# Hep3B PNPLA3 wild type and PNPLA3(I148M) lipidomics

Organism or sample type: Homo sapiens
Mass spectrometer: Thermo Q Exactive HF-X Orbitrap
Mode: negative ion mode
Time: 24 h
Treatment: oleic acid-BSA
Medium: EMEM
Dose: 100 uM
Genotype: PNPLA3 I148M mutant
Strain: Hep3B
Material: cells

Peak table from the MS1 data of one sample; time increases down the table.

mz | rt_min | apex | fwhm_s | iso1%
1150.781 | 16.17 | 9.9e4 | 4 | 57
742.632 | 16.17 | 7.0e4 | 85 | -
937.675 | 16.17 | 6.9e4 | 18 | 53
1190.770 | 16.17 | 6.7e4 | 12 | -
662.609 | 16.17 | 6.0e4 | 4 | -
1160.806 | 16.20 | 7.0e4 | 6 | 93
922.659 | 16.20 | 6.7e4 | 4 | -
701.510 | 16.20 | 3.9e4 | 58 | -
1274.797 | 16.21 | 2.2e5 | 6 | 77
1342.782 | 16.21 | 7.0e4 | 5 | 57
660.594 | 16.21 | 4.9e4 | 4 | -
1510.934 | 16.21 | 4.6e4 | 4 | 72
752.603 | 16.23 | 7.8e4 | 5 | 48
684.616 | 16.23 | 3.7e4 | 12 | -
764.604 | 16.24 | 1.7e5 | 7 | 49
694.598 | 16.24 | 4.0e4 | 5 | -
242.995 | 16.24 | 3.9e4 | 30 | -
692.620 | 16.26 | 3.1e5 | 6 | 48
696.615 | 16.26 | 7.5e4 | 6 | 62
636.594 | 16.26 | 4.6e4 | 5 | -
1168.794 | 16.29 | 5.0e4 | 6 | 59
1123.609 | 16.29 | 3.7e4 | 12 | -
868.689 | 16.30 | 1.0e5 | 7 | 50
300.096 | 16.32 | 1.2e5 | 36 | 16
704.621 | 16.32 | 1.0e5 | 6 | 44
928.681 | 16.32 | 8.4e4 | 13 | 28
799.668 | 16.32 | 5.5e4 | 11 | 44
640.590 | 16.32 | 4.0e4 | 4 | -
652.589 | 16.33 | 3.3e5 | 9 | 48
831.599 | 16.33 | 8.6e4 | 16 | -
995.662 | 16.33 | 5.7e4 | 14 | 42
806.610 | 16.33 | 3.6e4 | 4 | -
847.648 | 16.35 | 3.6e4 | 8 | -
1034.737 | 16.36 | 2.7e5 | 6 | 54
748.616 | 16.36 | 4.0e4 | 16 | -
912.670 | 16.38 | 5.9e4 | 30 | -
634.578 | 16.38 | 3.8e4 | 4 | -
734.593 | 16.39 | 1.2e5 | 6 | -
1051.828 | 16.39 | 1.1e5 | 7 | 73
812.619 | 16.42 | 2.2e5 | 8 | -
850.633 | 16.42 | 1.2e5 | 7 | 53
666.604 | 16.42 | 8.3e4 | 7 | 59
983.841 | 16.44 | 1.3e5 | 7 | 66
1221.820 | 16.44 | 9.6e4 | 8 | 70
1175.816 | 16.44 | 4.8e4 | 4 | -
248.890 | 16.44 | 3.9e4 | 20 | -
1170.765 | 16.46 | 2.2e5 | 6 | 58
1384.756 | 16.46 | 1.2e5 | 5 | 51
481.332 | 16.46 | 1.2e5 | 9 | 33
1197.785 | 16.46 | 1.0e5 | 6 | 50
1310.751 | 16.46 | 7.4e4 | 5 | 52
294.179 | 16.46 | 6.5e4 | 9 | -
1452.741 | 16.46 | 4.3e4 | 5 | -
1378.740 | 16.46 | 3.6e4 | 5 | -
1316.768 | 16.47 | 2.6e5 | 6 | 74
1264.753 | 16.47 | 8.6e4 | 5 | 116
939.680 | 16.47 | 8.2e4 | 13 | -
1494.940 | 16.47 | 5.2e4 | 5 | 90
1238.752 | 16.47 | 4.6e4 | 6 | -
1332.738 | 16.47 | 4.5e4 | 7 | 109
1400.725 | 16.47 | 4.2e4 | 5 | -
1044.757 | 16.47 | 3.9e4 | 6 | -
737.578 | 16.49 | 9.7e4 | 16 | 50
693.568 | 16.49 | 8.6e4 | 5 | -
248.945 | 16.49 | 5.3e4 | 14 | -
249.033 | 16.49 | 4.0e4 | 84 | -
248.885 | 16.49 | 3.8e4 | 14 | -
584.533 | 16.49 | 3.7e4 | 13 | -
692.620 | 16.50 | 2.9e5 | 5 | 40
760.609 | 16.50 | 1.4e5 | 5 | 70
368.961 | 16.50 | 8.2e4 | 49 | -
886.709 | 16.50 | 5.4e4 | 15 | -
579.572 | 16.50 | 4.7e4 | 49 | 49
940.682 | 16.51 | 3.8e4 | 15 | -
1385.887 | 16.51 | 3.6e4 | 7 | 97
910.659 | 16.53 | 8.3e4 | 6 | 49
668.577 | 16.53 | 7.0e4 | 6 | -
632.599 | 16.53 | 4.6e4 | 5 | -
746.591 | 16.54 | 3.2e5 | 4 | 56
874.701 | 16.54 | 9.0e4 | 6 | 42
885.707 | 16.54 | 8.6e4 | 14 | -
695.595 | 16.54 | 5.7e4 | 5 | -
711.560 | 16.54 | 4.4e4 | 5 | -
834.679 | 16.56 | 1.6e5 | 19 | 29
748.606 | 16.56 | 1.5e5 | 7 | 44
779.547 | 16.56 | 3.7e4 | 11 | -
730.576 | 16.59 | 1.8e5 | 7 | 56
1206.810 | 16.61 | 9.4e4 | 7 | 70
708.615 | 16.61 | 4.3e4 | 6 | -
786.602 | 16.62 | 2.5e5 | 10 | 50
824.619 | 16.62 | 1.7e5 | 7 | 52
1397.888 | 16.62 | 1.2e5 | 7 | 68
720.589 | 16.62 | 4.7e4 | 20 | -
1613.369 | 16.62 | 3.6e4 | 4 | -
314.112 | 16.64 | 4.7e4 | 12 | -
624.594 | 16.67 | 1.9e5 | 5 | 37
1191.782 | 16.67 | 9.0e4 | 18 | 71
796.631 | 16.67 | 4.8e4 | 7 | -
275.076 | 16.67 | 4.8e4 | 31 | -
791.608 | 16.68 | 7.2e4 | 7 | -
